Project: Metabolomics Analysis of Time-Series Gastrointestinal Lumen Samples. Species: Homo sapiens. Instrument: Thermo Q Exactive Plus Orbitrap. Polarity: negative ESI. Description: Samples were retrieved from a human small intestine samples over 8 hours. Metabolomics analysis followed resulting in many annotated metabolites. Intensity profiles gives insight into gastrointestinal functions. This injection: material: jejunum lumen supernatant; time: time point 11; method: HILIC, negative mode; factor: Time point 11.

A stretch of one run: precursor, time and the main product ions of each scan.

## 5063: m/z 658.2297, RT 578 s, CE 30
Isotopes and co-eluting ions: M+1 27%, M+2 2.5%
154.061 Th, 100 | 137.034 Th, 5

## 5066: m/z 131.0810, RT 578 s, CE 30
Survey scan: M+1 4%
131.081 Th, 100 | 115.136 Th, 4 | 110.650 Th, 4 | 79.347 Th, 4

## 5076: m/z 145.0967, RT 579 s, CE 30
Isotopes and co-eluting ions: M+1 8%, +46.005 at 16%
145.097 Th, 100 | 132.842 Th, 4 | 115.148 Th, 4 | 93.608 Th, 3 | 78.329 Th, 4 | 51.109 Th, 4 | 50.109 Th, 3

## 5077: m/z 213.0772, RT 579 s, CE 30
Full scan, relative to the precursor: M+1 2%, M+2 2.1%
213.077 Th, 100 | 149.115 Th, 9 | 147.100 Th, 5 | 145.097 Th, 10 | 142.004 Th, 2 | 93.052 Th, 1 | 86.090 Th, 1 | 64.969 Th, 14 | 63.961 Th, 5 | 62.977 Th, 1

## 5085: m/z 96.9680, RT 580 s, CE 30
96.968 Th, 13 | 78.957 Th, 100

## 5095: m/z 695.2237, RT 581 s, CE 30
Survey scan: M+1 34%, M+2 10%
191.055 Th, 100

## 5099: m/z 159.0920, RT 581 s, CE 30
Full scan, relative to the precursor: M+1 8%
159.092 Th, 100 | 141.059 Th, 10 | 140.053 Th, 16 | 139.068 Th, 2 | 115.102 Th, 10 | 112.080 Th, 2 | 97.069 Th, 8 | 96.063 Th, 13 | 78.971 Th, 2 | 73.014 Th, 1

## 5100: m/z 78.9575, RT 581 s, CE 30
78.957 Th, 100 | 67.466 Th, 2

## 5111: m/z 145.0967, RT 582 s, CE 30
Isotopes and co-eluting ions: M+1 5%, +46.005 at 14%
145.097 Th, 100 | 71.861 Th, 4 | 71.112 Th, 3

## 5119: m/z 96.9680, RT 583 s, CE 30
96.968 Th, 14 | 78.957 Th, 100

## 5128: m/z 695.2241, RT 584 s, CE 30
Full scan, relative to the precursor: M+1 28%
191.055 Th, 100

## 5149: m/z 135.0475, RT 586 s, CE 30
135.047 Th, 11 | 91.057 Th, 46 | 85.988 Th, 6 | 75.007 Th, 100 | 55.939 Th, 6

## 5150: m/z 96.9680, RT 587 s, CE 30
96.968 Th, 13 | 78.957 Th, 100

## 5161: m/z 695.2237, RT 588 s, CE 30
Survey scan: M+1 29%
191.055 Th, 100

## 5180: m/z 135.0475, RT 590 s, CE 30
91.058 Th, 41 | 75.007 Th, 100 | 59.012 Th, 8

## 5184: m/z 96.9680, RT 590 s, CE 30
96.968 Th, 14 | 78.957 Th, 100

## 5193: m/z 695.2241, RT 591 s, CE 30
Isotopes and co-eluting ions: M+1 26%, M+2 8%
191.055 Th, 100

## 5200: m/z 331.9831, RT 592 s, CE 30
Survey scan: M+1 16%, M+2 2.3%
331.983 Th, 21 | 296.953 Th, 4 | 287.993 Th, 100 | 285.980 Th, 17 | 275.993 Th, 51 | 274.988 Th, 5 | 257.980 Th, 5 | 235.823 Th, 4 | 99.924 Th, 38

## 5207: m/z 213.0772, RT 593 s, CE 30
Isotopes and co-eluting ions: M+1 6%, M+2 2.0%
213.077 Th, 100 | 204.961 Th, 1 | 149.115 Th, 9 | 147.099 Th, 6 | 141.001 Th, 2 | 136.041 Th, 2 | 64.969 Th, 12 | 63.961 Th, 5

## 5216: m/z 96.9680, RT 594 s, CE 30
96.968 Th, 12 | 78.957 Th, 100

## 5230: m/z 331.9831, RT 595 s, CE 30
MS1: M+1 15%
331.983 Th, 12 | 287.993 Th, 100 | 286.986 Th, 5 | 285.980 Th, 28 | 275.993 Th, 53 | 274.985 Th, 8 | 257.983 Th, 7 | 199.011 Th, 4 | 198.994 Th, 10 | 99.924 Th, 41

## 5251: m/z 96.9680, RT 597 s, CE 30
96.968 Th, 11 | 78.957 Th, 100

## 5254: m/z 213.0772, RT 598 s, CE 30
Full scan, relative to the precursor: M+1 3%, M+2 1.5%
213.077 Th, 100 | 152.884 Th, 2 | 149.115 Th, 12 | 147.100 Th, 3 | 64.969 Th, 11 | 63.961 Th, 3

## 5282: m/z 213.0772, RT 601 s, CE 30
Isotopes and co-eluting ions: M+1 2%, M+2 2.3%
213.077 Th, 100 | 200.799 Th, 3 | 149.115 Th, 8 | 147.100 Th, 5 | 142.003 Th, 2 | 133.003 Th, 1 | 77.025 Th, 1 | 64.969 Th, 12 | 63.961 Th, 6 | 60.090 Th, 1

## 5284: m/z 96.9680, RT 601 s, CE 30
96.968 Th, 15 | 78.957 Th, 100

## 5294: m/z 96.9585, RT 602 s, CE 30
96.958 Th, 100 | 79.956 Th, 6 | 78.957 Th, 17

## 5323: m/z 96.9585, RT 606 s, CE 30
96.959 Th, 100 | 79.956 Th, 5 | 78.957 Th, 14

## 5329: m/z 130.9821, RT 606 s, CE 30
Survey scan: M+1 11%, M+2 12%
76.805 Th, 100 | 53.144 Th, 100

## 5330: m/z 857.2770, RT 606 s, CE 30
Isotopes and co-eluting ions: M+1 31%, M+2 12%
191.055 Th, 100

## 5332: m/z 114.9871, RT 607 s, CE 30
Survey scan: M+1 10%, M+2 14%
102.987 Th, 100

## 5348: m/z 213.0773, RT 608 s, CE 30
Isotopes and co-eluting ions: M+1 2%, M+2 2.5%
213.077 Th, 100 | 149.115 Th, 9 | 147.100 Th, 2 | 142.003 Th, 2 | 137.115 Th, 1 | 137.046 Th, 1 | 133.167 Th, 1 | 129.917 Th, 1 | 64.969 Th, 13 | 63.961 Th, 4

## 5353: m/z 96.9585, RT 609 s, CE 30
96.959 Th, 100 | 79.956 Th, 6 | 78.957 Th, 42

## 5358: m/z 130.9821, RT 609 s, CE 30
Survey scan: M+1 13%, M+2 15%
118.625 Th, 100 | 116.030 Th, 84 | 66.713 Th, 91 | 60.210 Th, 80

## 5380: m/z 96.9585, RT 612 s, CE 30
96.959 Th, 100 | 79.956 Th, 6 | 78.957 Th, 62

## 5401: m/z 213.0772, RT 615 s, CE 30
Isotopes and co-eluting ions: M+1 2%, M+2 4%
213.077 Th, 100 | 168.198 Th, 1 | 149.115 Th, 10 | 147.100 Th, 3 | 125.854 Th, 1 | 93.052 Th, 1 | 64.969 Th, 11 | 63.961 Th, 3

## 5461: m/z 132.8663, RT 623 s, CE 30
132.866 Th, 100 | 128.151 Th, 3 | 71.012 Th, 4 | 65.286 Th, 3

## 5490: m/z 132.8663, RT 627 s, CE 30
132.866 Th, 100 | 80.170 Th, 3 | 54.431 Th, 3

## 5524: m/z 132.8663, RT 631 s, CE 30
132.866 Th, 100 | 120.866 Th, 3 | 99.929 Th, 2 | 64.982 Th, 2

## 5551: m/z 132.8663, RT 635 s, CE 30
132.866 Th, 100 | 114.752 Th, 3 | 86.293 Th, 3 | 82.230 Th, 2 | 56.699 Th, 2 | 53.718 Th, 2 | 50.915 Th, 2

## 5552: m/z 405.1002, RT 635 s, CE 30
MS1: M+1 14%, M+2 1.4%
405.099 Th, 31 | 191.055 Th, 100

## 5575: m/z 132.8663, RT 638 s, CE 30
132.866 Th, 100 | 65.649 Th, 2 | 59.642 Th, 2 | 52.685 Th, 2

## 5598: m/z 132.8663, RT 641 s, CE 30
132.866 Th, 100 | 120.062 Th, 3 | 102.329 Th, 2 | 67.476 Th, 2

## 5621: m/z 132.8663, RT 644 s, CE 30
132.866 Th, 100 | 94.257 Th, 2 | 66.387 Th, 2

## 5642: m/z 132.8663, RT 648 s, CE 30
132.866 Th, 100 | 105.631 Th, 2 | 60.842 Th, 2

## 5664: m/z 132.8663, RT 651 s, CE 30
132.866 Th, 100 | 60.244 Th, 2 | 56.568 Th, 2

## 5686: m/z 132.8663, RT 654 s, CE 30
132.866 Th, 100 | 83.495 Th, 2 | 71.269 Th, 2 | 53.403 Th, 2

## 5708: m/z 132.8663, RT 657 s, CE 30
132.866 Th, 100 | 96.037 Th, 2 | 85.339 Th, 2 | 64.791 Th, 2

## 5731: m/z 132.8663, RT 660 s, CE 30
132.866 Th, 100 | 76.016 Th, 2 | 74.002 Th, 2 | 59.039 Th, 2

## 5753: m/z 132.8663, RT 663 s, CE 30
132.866 Th, 100 | 129.229 Th, 2 | 74.327 Th, 2 | 50.811 Th, 2

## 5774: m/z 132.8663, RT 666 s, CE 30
132.866 Th, 100 | 126.634 Th, 2 | 119.640 Th, 2 | 104.512 Th, 2 | 104.401 Th, 2 | 54.489 Th, 2 | 53.403 Th, 2 | 52.058 Th, 2

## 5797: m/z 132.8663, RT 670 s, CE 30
132.866 Th, 100 | 123.767 Th, 2 | 80.506 Th, 2 | 52.779 Th, 2 | 52.499 Th, 1

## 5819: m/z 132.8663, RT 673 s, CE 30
132.866 Th, 100 | 90.057 Th, 2 | 60.760 Th, 2 | 57.665 Th, 2

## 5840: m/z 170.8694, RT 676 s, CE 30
126.879 Th, 100

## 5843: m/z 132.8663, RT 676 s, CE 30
132.866 Th, 100 | 116.317 Th, 1 | 85.464 Th, 2 | 62.754 Th, 2

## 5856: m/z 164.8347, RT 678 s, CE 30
164.835 Th, 100 | 148.030 Th, 3 | 136.931 Th, 26

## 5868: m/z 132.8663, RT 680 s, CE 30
132.866 Th, 100 | 121.899 Th, 2 | 56.015 Th, 1 | 54.018 Th, 1

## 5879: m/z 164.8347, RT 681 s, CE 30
164.835 Th, 100 | 147.030 Th, 3 | 136.931 Th, 30 | 129.019 Th, 3

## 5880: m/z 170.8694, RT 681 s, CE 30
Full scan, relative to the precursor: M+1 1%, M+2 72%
126.879 Th, 100

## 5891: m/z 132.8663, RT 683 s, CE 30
132.866 Th, 100 | 70.712 Th, 1

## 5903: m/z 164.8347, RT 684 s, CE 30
164.835 Th, 100 | 136.931 Th, 21

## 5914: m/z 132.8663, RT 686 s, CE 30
132.866 Th, 100 | 112.922 Th, 2 | 97.552 Th, 1 | 75.166 Th, 1 | 52.728 Th, 2

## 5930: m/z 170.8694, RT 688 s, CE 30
126.879 Th, 100

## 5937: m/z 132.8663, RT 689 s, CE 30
132.866 Th, 100 | 66.743 Th, 2 | 57.482 Th, 1

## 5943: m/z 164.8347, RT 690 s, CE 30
164.835 Th, 100 | 136.931 Th, 24

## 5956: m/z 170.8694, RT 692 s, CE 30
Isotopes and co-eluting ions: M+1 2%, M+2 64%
126.879 Th, 100

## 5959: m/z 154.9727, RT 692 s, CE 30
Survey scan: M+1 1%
154.973 Th, 20 | 110.983 Th, 100 | 66.993 Th, 19

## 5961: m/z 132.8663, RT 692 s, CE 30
132.866 Th, 100 | 90.041 Th, 2 | 68.511 Th, 1 | 53.485 Th, 1 | 53.123 Th, 1

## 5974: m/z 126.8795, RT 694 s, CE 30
126.880 Th, 100 | 93.188 Th, 6 | 90.325 Th, 7 | 88.758 Th, 7 | 84.176 Th, 6 | 78.924 Th, 6 | 63.411 Th, 6 | 56.147 Th, 6

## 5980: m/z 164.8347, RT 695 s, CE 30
164.835 Th, 100 | 154.407 Th, 2 | 136.931 Th, 21

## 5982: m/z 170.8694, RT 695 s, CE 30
126.880 Th, 100

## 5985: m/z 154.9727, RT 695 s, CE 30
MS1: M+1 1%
154.972 Th, 18 | 110.983 Th, 100 | 66.993 Th, 17

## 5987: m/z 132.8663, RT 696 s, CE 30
132.866 Th, 100 | 86.440 Th, 2 | 80.208 Th, 1

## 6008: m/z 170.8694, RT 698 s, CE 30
126.879 Th, 100

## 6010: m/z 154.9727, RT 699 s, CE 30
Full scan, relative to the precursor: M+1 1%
154.972 Th, 19 | 110.983 Th, 100 | 66.993 Th, 17

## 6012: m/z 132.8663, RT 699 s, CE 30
132.866 Th, 100 | 79.647 Th, 1 | 73.770 Th, 1 | 70.112 Th, 1 | 68.293 Th, 1 | 63.427 Th, 1

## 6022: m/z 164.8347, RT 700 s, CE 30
164.835 Th, 100 | 136.931 Th, 13 | 129.016 Th, 2 | 126.929 Th, 2

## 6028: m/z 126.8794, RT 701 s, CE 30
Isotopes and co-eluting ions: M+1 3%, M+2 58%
126.879 Th, 100 | 122.023 Th, 8 | 72.498 Th, 8

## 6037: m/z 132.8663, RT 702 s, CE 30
132.866 Th, 100 | 126.110 Th, 1 | 98.077 Th, 2 | 71.674 Th, 1

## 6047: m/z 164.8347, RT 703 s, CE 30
164.835 Th, 100 | 136.931 Th, 17 | 136.527 Th, 2

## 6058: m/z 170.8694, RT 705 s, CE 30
126.879 Th, 100

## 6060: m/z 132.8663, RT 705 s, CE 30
132.866 Th, 100 | 119.358 Th, 1 | 98.067 Th, 1 | 90.674 Th, 1 | 69.150 Th, 1

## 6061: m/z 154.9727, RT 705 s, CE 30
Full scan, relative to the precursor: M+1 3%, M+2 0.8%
154.972 Th, 18 | 110.983 Th, 100 | 66.993 Th, 17

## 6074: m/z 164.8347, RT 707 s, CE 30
164.835 Th, 100 | 136.931 Th, 15

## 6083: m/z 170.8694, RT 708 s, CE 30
126.879 Th, 100

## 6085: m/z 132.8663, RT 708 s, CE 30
132.866 Th, 100 | 113.027 Th, 1 | 102.240 Th, 1 | 75.648 Th, 1 | 57.382 Th, 1

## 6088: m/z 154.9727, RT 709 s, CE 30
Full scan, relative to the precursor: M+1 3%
154.973 Th, 20 | 110.983 Th, 100 | 66.993 Th, 20

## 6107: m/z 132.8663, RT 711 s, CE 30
132.866 Th, 100 | 106.564 Th, 1 | 98.937 Th, 1 | 89.935 Th, 1 | 69.733 Th, 1

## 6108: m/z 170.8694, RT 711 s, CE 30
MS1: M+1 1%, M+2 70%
126.879 Th, 100

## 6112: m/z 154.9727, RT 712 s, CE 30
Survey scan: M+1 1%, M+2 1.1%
154.973 Th, 16 | 110.983 Th, 100 | 66.993 Th, 17

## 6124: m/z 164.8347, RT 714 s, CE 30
164.835 Th, 100 | 143.873 Th, 2 | 136.931 Th, 17

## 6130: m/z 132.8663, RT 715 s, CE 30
132.866 Th, 100 | 112.818 Th, 1 | 112.479 Th, 1 | 65.521 Th, 1 | 53.772 Th, 1 | 51.585 Th, 1 | 50.636 Th, 1

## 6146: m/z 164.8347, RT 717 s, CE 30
164.835 Th, 100 | 136.931 Th, 17 | 132.035 Th, 1

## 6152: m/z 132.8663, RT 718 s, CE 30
132.866 Th, 100 | 67.730 Th, 1

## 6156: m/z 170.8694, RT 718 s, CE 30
126.879 Th, 100

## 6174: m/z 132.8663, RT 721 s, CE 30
132.866 Th, 100 | 69.428 Th, 1 | 69.183 Th, 1 | 64.196 Th, 1 | 56.753 Th, 1 | 56.186 Th, 1

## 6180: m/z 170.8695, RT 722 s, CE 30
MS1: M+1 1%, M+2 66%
126.879 Th, 100

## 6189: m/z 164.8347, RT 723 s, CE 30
164.835 Th, 100 | 139.502 Th, 1 | 136.931 Th, 11

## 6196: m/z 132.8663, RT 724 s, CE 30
132.866 Th, 100 | 94.614 Th, 1 | 93.473 Th, 1 | 86.763 Th, 1 | 68.502 Th, 1 | 57.155 Th, 1 | 55.816 Th, 1

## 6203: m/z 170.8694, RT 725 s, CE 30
126.879 Th, 100

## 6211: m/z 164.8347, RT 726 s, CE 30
164.835 Th, 100 | 153.266 Th, 1 | 136.931 Th, 16

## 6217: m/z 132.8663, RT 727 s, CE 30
132.866 Th, 100 | 103.848 Th, 1 | 91.187 Th, 1 | 79.790 Th, 1 | 72.415 Th, 1

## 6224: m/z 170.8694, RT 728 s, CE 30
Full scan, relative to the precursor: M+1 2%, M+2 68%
126.879 Th, 100

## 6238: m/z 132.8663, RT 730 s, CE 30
132.866 Th, 100 | 60.123 Th, 1

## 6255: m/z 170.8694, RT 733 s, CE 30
126.879 Th, 100

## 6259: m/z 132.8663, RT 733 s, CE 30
132.866 Th, 100 | 118.621 Th, 1 | 97.479 Th, 1 | 62.508 Th, 2

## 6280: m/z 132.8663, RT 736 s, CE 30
132.866 Th, 100 | 128.976 Th, 2 | 118.810 Th, 1 | 65.471 Th, 2 | 60.637 Th, 1

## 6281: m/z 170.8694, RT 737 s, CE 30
126.879 Th, 100

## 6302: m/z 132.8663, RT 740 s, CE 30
132.866 Th, 100 | 127.126 Th, 2 | 112.162 Th, 2 | 102.261 Th, 2 | 87.724 Th, 2 | 85.285 Th, 2 | 53.485 Th, 2 | 50.176 Th, 2

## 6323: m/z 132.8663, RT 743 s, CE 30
132.866 Th, 100 | 96.095 Th, 1 | 95.739 Th, 1

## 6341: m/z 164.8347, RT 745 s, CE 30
164.835 Th, 100 | 136.931 Th, 21

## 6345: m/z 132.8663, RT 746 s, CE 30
132.866 Th, 100 | 74.719 Th, 2 | 72.673 Th, 2

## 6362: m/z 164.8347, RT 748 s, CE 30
164.835 Th, 100 | 147.280 Th, 1 | 136.931 Th, 17

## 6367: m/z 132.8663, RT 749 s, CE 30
132.866 Th, 100 | 83.967 Th, 2 | 58.619 Th, 1 | 52.998 Th, 1 | 52.883 Th, 1

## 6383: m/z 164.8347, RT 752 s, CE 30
164.835 Th, 100 | 136.931 Th, 17

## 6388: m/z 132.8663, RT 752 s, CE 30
132.866 Th, 100 | 103.872 Th, 2 | 94.931 Th, 2 | 86.883 Th, 2

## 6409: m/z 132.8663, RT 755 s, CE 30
132.866 Th, 100 | 126.214 Th, 1 | 89.094 Th, 2 | 85.665 Th, 1 | 66.898 Th, 1 | 64.434 Th, 1 | 51.186 Th, 1

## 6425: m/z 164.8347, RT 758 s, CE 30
164.835 Th, 100 | 136.931 Th, 19 | 129.018 Th, 1

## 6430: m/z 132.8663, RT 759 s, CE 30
132.866 Th, 100 | 115.588 Th, 1 | 79.265 Th, 2 | 62.336 Th, 2
